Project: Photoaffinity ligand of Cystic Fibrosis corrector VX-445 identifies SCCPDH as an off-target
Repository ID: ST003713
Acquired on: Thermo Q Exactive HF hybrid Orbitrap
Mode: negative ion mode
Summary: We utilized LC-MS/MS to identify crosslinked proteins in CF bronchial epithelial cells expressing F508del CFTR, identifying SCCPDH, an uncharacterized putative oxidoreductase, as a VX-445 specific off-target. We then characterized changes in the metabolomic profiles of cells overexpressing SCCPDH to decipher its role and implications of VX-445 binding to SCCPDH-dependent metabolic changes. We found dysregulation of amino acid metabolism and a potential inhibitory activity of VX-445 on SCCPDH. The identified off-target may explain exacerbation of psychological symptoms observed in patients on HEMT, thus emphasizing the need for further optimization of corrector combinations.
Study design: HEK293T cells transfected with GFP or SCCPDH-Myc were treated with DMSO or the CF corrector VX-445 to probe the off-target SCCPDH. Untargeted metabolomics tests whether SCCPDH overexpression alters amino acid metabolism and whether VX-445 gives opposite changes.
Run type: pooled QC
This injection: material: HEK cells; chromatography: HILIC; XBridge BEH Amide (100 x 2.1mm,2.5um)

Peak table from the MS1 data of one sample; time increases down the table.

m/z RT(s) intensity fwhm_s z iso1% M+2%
261.813 270 1.1e5 14 - - -
297.869 270 5.2e4 6 - - -
134.943 270 4.9e4 13 - - -
170.829 270 3.7e4 14 - - -
223.839 270 3.5e4 14 - - -
130.888 270 3.5e4 14 - - -
397.012 270 3.3e4 11 - - -
160.339 270 3.2e4 12 - - -
174.828 270 3.1e4 14 - - -
465.199 270 2.6e4 4 - - -
419.033 270 2.5e4 9 - - -
168.831 270 1.7e5 14 - - -
258.819 270 1.7e5 14 1 16 -
132.946 270 1.2e5 13 - - -
188.981 270 3.2e4 14 - - -
232.931 270 3.0e4 18 - - -
119.997 270 3.0e4 4 - - -
195.814 271 1.1e5 8 - - -
152.883 271 5.3e4 7 - - -
263.889 271 3.6e4 5 - - -
513.019 271 3.1e4 21 - - -
116.003 272 2.1e5 4 - - -
70.946 272 1.1e5 16 - - -
72.943 272 8.4e4 15 - - -
199.035 272 8.2e4 4 - - -
96.922 272 8.0e4 6 - - -
197.817 272 6.5e4 8 - - -
211.874 272 3.9e4 12 - - -
495.008 272 2.9e4 8 - - -
193.908 272 2.6e4 7 - - -
198.808 272 2.1e5 13 - - -
118.000 272 1.6e5 4 - - -
209.833 272 1.3e5 5 - - -
197.038 272 8.7e4 4 - - -
280.070 272 6.7e4 2 - - -
150.886 272 5.9e4 6 - - -
163.846 272 4.6e4 3 - - -
161.849 272 4.6e4 3 - - -
278.073 272 4.5e4 3 - - -
154.928 272 3.9e4 2 - - -
215.868 272 3.4e4 5 - - -
153.977 272 3.3e4 3 - - -
151.980 272 3.2e4 4 - - -
254.997 272 2.7e4 3 - - -
179.840 273 1.5e5 3 - - -
127.869 273 1.5e5 6 - - -
181.837 273 1.3e5 3 - - -
203.799 273 9.0e4 11 - - -
197.797 273 6.0e4 8 - - -
195.800 273 4.9e4 10 - - -
183.834 273 4.5e4 4 - - -
256.994 273 4.2e4 5 - - -
152.002 273 3.4e4 4 - - -
283.068 273 3.2e4 4 - - -
199.794 273 3.2e4 4 - - -
197.821 273 2.9e4 6 - - -
197.818 273 6.4e4 3 - - -
195.819 273 5.7e4 12 - - -
213.889 273 4.5e4 4 - - -
441.681 274 3.1e4 2 - - -
106.040 275 3.1e4 5 - - -
119.946 275 2.8e4 5 - - -
102.957 276 3.5e4 7 - - -
320.998 276 3.0e4 51 - - -
315.833 277 5.1e4 5 - - -
126.880 277 4.5e4 6 - - -
235.926 277 3.6e4 22 - - -
180.899 277 2.6e4 5 - - -
317.830 277 3.1e4 5 - - -
143.864 277 3.1e4 6 - - -
128.877 277 2.7e4 5 - - -
189.858 278 8.3e4 5 - - -
141.867 278 5.0e4 6 - - -
187.860 278 1.3e5 6 - - -
170.870 278 2.9e4 6 - - -
277.952 280 4.1e4 4 - - -
399.102 280 4.1e4 4 - - -
256.044 280 3.5e4 6 - - -
267.997 280 3.4e4 7 - - -
421.084 280 3.0e4 4 - - -
128.035 280 1.4e5 3 - - -
278.026 280 3.2e4 5 - - -
246.015 281 4.5e4 6 - - -
287.981 281 3.0e4 4 - - -
240.876 281 2.7e4 4 - - -
210.038 281 6.0e4 5 - - -
102.056 281 2.7e4 7 - - -
189.059 281 2.1e5 7 - - -
172.962 281 2.7e4 4 - - -
282.979 282 2.9e4 6 - - -
182.991 282 2.7e4 5 - - -
128.035 282 1.7e5 5 - - -
144.066 282 8.7e4 7 - - -
170.045 282 5.7e4 7 - - -
71.014 282 2.7e4 6 - - -
190.060 282 2.7e4 7 - - -
597.305 285 6.2e4 5 1 33 -
146.965 286 3.9e4 12 - - -
418.997 286 3.0e4 26 - - -
271.062 286 1.4e5 9 1 12 -
342.076 286 3.4e4 13 - - -
208.934 286 2.7e4 3 - - -
264.060 287 5.7e4 10 - - -
249.019 287 2.7e4 10 - - -
443.015 287 2.5e4 20 - - -
411.009 288 2.9e4 27 - - -
233.004 288 2.7e4 26 - - -
192.988 288 2.7e4 15 - - -
331.002 288 2.6e4 24 - - -
346.996 288 2.5e4 26 - - -
129.019 288 8.6e4 10 - - -
317.006 288 5.9e4 22 - - -
209.004 288 5.6e4 14 - - -
267.010 288 5.3e4 20 - - -
393.035 288 4.5e4 8 - - -
204.085 288 3.6e4 9 - - -
449.006 288 3.3e4 25 - - -
223.020 288 3.0e4 13 - - -
247.000 288 2.9e4 34 - - -
513.019 288 2.6e4 11 - - -
273.017 288 4.9e4 19 - - -
301.012 288 3.3e4 19 - - -
172.112 288 3.3e4 4 - - -
142.050 288 3.0e4 5 - - -
222.999 288 2.8e4 50 - - -
379.002 288 2.8e4 23 - - -
186.998 288 2.7e4 23 - - -
435.192 289 1.1e5 8 1 31 -
432.173 289 4.7e4 8 1 37 -
303.007 289 2.6e4 43 - - -
146.045 289 8.1e4 6 - - -
571.289 289 7.6e4 5 1 29 -
413.210 289 6.0e4 7 1 31 -
349.013 289 5.8e4 19 - - -
409.217 289 5.8e4 5 - - -
128.996 289 3.4e4 17 - - -
283.001 289 3.3e4 26 - - -
205.095 289 2.8e4 7 - - -
435.008 289 2.8e4 21 - - -
638.309 289 2.6e4 5 - - -
274.089 290 1.8e5 10 1 15 -
154.088 290 1.3e5 9 1 14 -
116.050 290 7.2e4 8 - - -
299.016 290 5.2e4 19 - - -
252.994 290 5.0e4 10 - - -
82.954 290 4.9e4 12 - - -
172.129 290 4.2e4 8 - - -
337.029 290 3.5e4 14 - - -
477.205 290 3.4e4 6 - - -
269.005 290 2.9e4 12 - - -
154.992 290 2.8e4 19 - - -
616.327 290 2.7e4 4 - - -
467.176 290 2.7e4 5 - - -
351.007 290 8.1e4 10 - - -
116.995 290 4.2e4 11 - - -
497.025 290 2.6e4 26 - - -
142.992 290 2.6e4 23 - - -
449.024 290 2.5e4 14 - - -
381.019 290 4.4e4 22 - - -
331.022 290 3.5e4 19 - - -
181.991 290 4.6e4 8 - - -
162.982 290 2.7e4 19 - - -
381.000 290 2.6e4 24 - - -
144.991 291 5.8e4 18 - - -
232.931 291 5.0e4 13 - - -
235.004 291 4.6e4 19 - - -
333.018 291 3.6e4 23 - - -
258.110 291 3.3e4 5 - - -
229.937 291 3.1e4 10 - - -
117.019 291 2.9e4 10 - - -
187.941 291 1.2e5 13 - - -
291.007 291 7.3e4 24 - - -
363.028 291 2.9e4 13 - - -
329.005 291 2.9e4 20 - - -
401.212 291 2.7e4 9 - - -
471.009 291 2.7e4 21 - - -
162.998 291 2.6e4 19 - - -
147.044 292 6.9e4 9 - - -
271.070 292 3.8e4 10 - - -
268.110 292 3.3e4 7 - - -
185.006 292 3.2e4 11 - - -
353.004 292 3.1e4 23 - - -
172.957 292 2.8e4 6 - - -
238.995 292 2.8e4 35 - - -
236.999 292 2.6e4 13 - - -
359.056 292 1.9e5 8 1 24 -
101.024 292 8.4e4 9 - - -
286.996 292 3.6e4 23 - - -
358.995 292 3.3e4 45 - - -
447.028 292 3.2e4 22 - - -
257.005 292 2.8e4 39 - - -
159.029 292 2.7e4 4 - - -
180.989 292 2.6e4 40 - - -
352.185 293 4.3e4 7 - - -
305.023 293 3.8e4 18 - - -
217.029 293 3.5e4 9 - - -
289.012 293 2.9e4 27 - - -
146.987 293 4.1e4 37 - - -
241.010 293 6.1e4 20 - - -
176.997 293 5.3e4 14 - - -
318.052 293 4.4e4 13 - - -
307.002 293 3.9e4 36 - - -
194.988 293 3.2e4 42 - - -
415.021 293 3.0e4 19 - - -
215.032 293 9.6e4 9 - - -
232.059 293 6.4e4 12 - - -
119.034 293 4.0e4 11 - - -
179.056 293 3.9e4 8 - - -
395.015 293 2.7e4 24 - - -
131.009 293 3.2e4 6 - - -
355.020 294 5.8e4 18 - - -
445.176 294 4.6e4 8 - - -
387.026 294 3.8e4 18 - - -
451.003 294 3.5e4 22 - - -
429.018 294 2.7e4 20 - - -
143.045 294 3.5e4 5 - - -
419.032 294 2.8e4 18 - - -
269.055 294 1.2e5 5 - - -
233.078 294 4.2e4 5 - - -
505.012 294 2.9e4 28 - - -
296.074 294 6.3e4 5 - - -
271.052 294 4.0e4 5 - - -
308.097 295 4.1e4 7 - - -
297.995 295 4.0e4 4 - - -
242.078 295 3.7e4 7 - - -
299.991 295 3.6e4 3 - - -
154.061 296 9.1e4 5 - - -
465.018 296 3.6e4 37 - - -
130.050 296 1.4e5 2 - - -
131.090 297 3.3e4 8 - - -
88.040 297 1.6e5 1 - - -
198.074 298 2.6e4 6 - - -
276.018 298 4.7e4 6 - - -
417.000 298 3.2e4 26 - - -
174.609 299 3.0e4 6 - - -
459.010 299 2.8e4 20 - - -
445.031 299 2.7e4 22 - - -
268.963 299 8.7e4 7 - - -
302.991 299 3.1e4 24 - - -
495.028 299 2.8e4 16 - - -
115.003 300 7.3e4 6 - - -
114.019 300 1.4e5 3 - - -
112.040 300 9.2e4 6 - - -
242.028 300 7.7e4 8 - - -
349.089 300 6.3e4 5 1 18 -
131.054 300 4.6e4 6 - - -
220.988 300 4.6e4 7 - - -
188.981 300 4.1e4 7 - - -
132.029 300 3.7e4 5 - - -
393.053 301 8.8e4 6 1 13 -
175.037 301 4.5e4 6 - - -
403.006 301 3.6e4 7 - - -
413.025 301 3.1e4 19 - - -
600.039 301 2.8e4 4 - - -
114.019 301 1.3e5 3 - - -
156.030 301 8.7e4 6 - - -
568.101 301 7.1e4 4 1 23 -
285.001 301 6.3e4 21 - - -
424.990 301 4.6e4 6 - - -
578.057 301 2.7e4 3 - - -
173.474 301 3.3e4 7 - - -
139.051 302 3.2e4 5 - - -
264.010 302 8.3e4 8 - - -
415.035 303 3.2e4 9 - - -
273.966 303 6.4e4 7 - - -
263.937 303 3.0e4 8 - - -
259.018 303 3.6e4 5 - - -
243.062 305 6.7e4 5 1 15 -
146.938 305 6.2e4 50 - - -
325.065 306 5.1e4 4 - - -
347.047 307 5.6e4 6 - - -
217.931 307 3.4e4 6 - - -
280.104 307 6.5e4 6 - - -
187.860 307 4.0e4 7 - - -
310.997 307 2.7e4 5 - - -
253.908 308 1.1e5 5 - - -
213.013 308 9.0e4 6 - - -
255.905 308 7.1e4 5 - - -
430.084 308 5.6e4 3 - - -
227.960 308 4.5e4 6 - - -
247.994 308 3.4e4 6 - - -
346.974 308 2.9e4 4 - - -
378.985 308 2.7e4 6 - - -
189.858 308 2.6e4 7 - - -
257.078 308 7.3e4 4 - - -
295.948 308 3.3e4 7 - - -
308.099 309 1.3e5 7 1 13 -
160.841 309 2.0e5 8 - - -
196.022 309 1.8e5 8 - - -
106.041 309 2.7e4 17 - - -
162.838 310 2.2e5 8 - - -
164.835 310 7.4e4 8 - - -
185.993 310 7.0e4 7 - - -
255.960 313 2.5e4 4 - - -
174.956 313 2.8e4 20 - - -
276.018 314 1.2e5 5 - - -
146.965 314 5.1e4 5 - - -
180.972 314 2.7e4 6 - - -
102.956 314 2.7e4 6 - - -
197.066 314 8.3e4 16 - - -
187.037 314 8.5e4 12 - - -
198.074 314 8.5e4 5 - - -
242.052 314 5.3e4 5 - - -
361.107 314 4.5e4 4 - - -
344.005 314 3.0e4 6 - - -
189.034 314 3.0e4 12 - - -
217.029 314 8.9e4 5 - - -
265.989 314 3.5e4 4 - - -
282.084 314 1.4e5 6 - - -
350.072 314 3.1e4 4 - - -
151.060 315 1.3e5 7 - - -
116.928 315 4.5e4 14 - - -
429.094 315 3.3e4 5 - - -
231.023 316 7.8e4 3 - - -
293.049 316 4.1e4 6 - - -
204.004 316 3.0e4 3 - - -
109.040 316 2.8e4 47 - - -
326.109 316 1.6e5 3 1 12 -
214.033 316 1.3e5 3 - - -
116.035 316 9.3e4 3 - - -
98.025 316 5.9e4 4 - - -
315.081 316 5.5e4 2 - - -
298.114 316 2.6e4 2 - - -
128.959 316 1.9e5 1 - - -
269.088 316 5.8e4 2 - - -
74.025 316 3.9e4 3 - - -
367.136 316 2.5e4 3 - - -
179.056 317 1.7e5 6 1 7 -
331.055 317 4.7e4 2 - - -
310.151 317 4.5e4 2 - - -
225.061 317 3.9e4 7 - - -
208.072 317 3.1e4 7 - - -
381.956 317 2.6e4 2 - - -
230.007 318 1.4e5 4 1 7 10
397.930 318 4.6e4 3 - - -
214.048 318 4.5e4 4 - - -
481.892 318 5.0e4 3 - - -
565.853 318 4.4e4 3 - - -
649.815 318 3.0e4 3 - - -
784.678 319 2.7e4 4 - - -
868.640 319 2.7e4 3 - - -
793.665 320 3.3e4 3 1 34 -
128.952 321 9.3e4 6 - - -
128.951 322 5.5e4 2 - - -
760.172 322 4.7e4 8 - - -
926.594 323 1.5e5 8 - - -
1014.553 323 3.5e4 7 - - -
969.077 323 3.4e4 8 - - -
843.632 323 2.4e5 8 - - -
804.649 323 1.3e5 7 - - -
929.593 323 9.6e4 7 1 39 -
844.133 323 8.2e4 6 1 60 37
843.134 323 4.9e4 8 - - -
717.192 323 3.7e4 6 - - -
1011.056 323 3.1e4 7 - - -
552.763 324 1.6e5 5 - - -
384.839 324 1.1e5 5 - - -
128.597 324 6.7e4 3 - - -
129.322 324 5.8e4 3 - - -
675.709 324 5.6e4 8 2 43 -
927.096 324 4.1e4 7 - - -
74.222 324 2.8e4 6 - - -
844.632 324 2.1e5 8 - - -
1010.556 324 9.5e4 7 - - -
970.075 324 7.1e4 6 - - -
928.095 324 6.9e4 8 1 85 41
676.708 324 5.4e4 3 - - -
759.173 324 4.1e4 8 - - -
846.630 324 3.4e4 7 - - -
172.985 324 2.6e4 6 - - -
468.801 324 1.6e5 5 - - -
1011.555 324 1.5e5 8 1 70 -
636.725 324 1.3e5 5 - - -
803.651 324 1.1e5 8 - - -
674.709 324 7.8e4 3 - - -
300.878 324 6.3e4 5 - - -
761.172 324 4.6e4 6 - - -
70.305 324 3.3e4 5 - - -
972.075 324 2.6e4 8 - - -
720.687 325 1.1e5 7 - - -
1012.056 325 5.1e4 8 1 73 46
842.633 325 2.0e5 7 - - -
927.594 325 2.0e5 8 - - -
758.671 325 1.6e5 8 - - -
845.631 325 8.4e4 9 - - -
885.115 325 7.3e4 3 1 90 77
722.686 325 2.8e4 6 - - -
928.593 326 2.0e5 8 - - -
1013.554 326 8.1e4 6 - - -
801.154 326 7.8e4 6 - - -
802.153 326 7.1e4 8 - - -
971.075 326 5.4e4 8 - - -
890.608 326 2.6e4 7 - - -
806.648 326 2.6e4 7 - - -
972.572 326 9.0e4 7 1 18 -
718.191 327 3.6e4 7 1 72 -
148.043 327 1.5e5 2 - - -
112.985 328 2.2e5 7 - - -
919.606 328 2.6e4 4 - - -
835.646 328 3.2e4 5 1 61 -
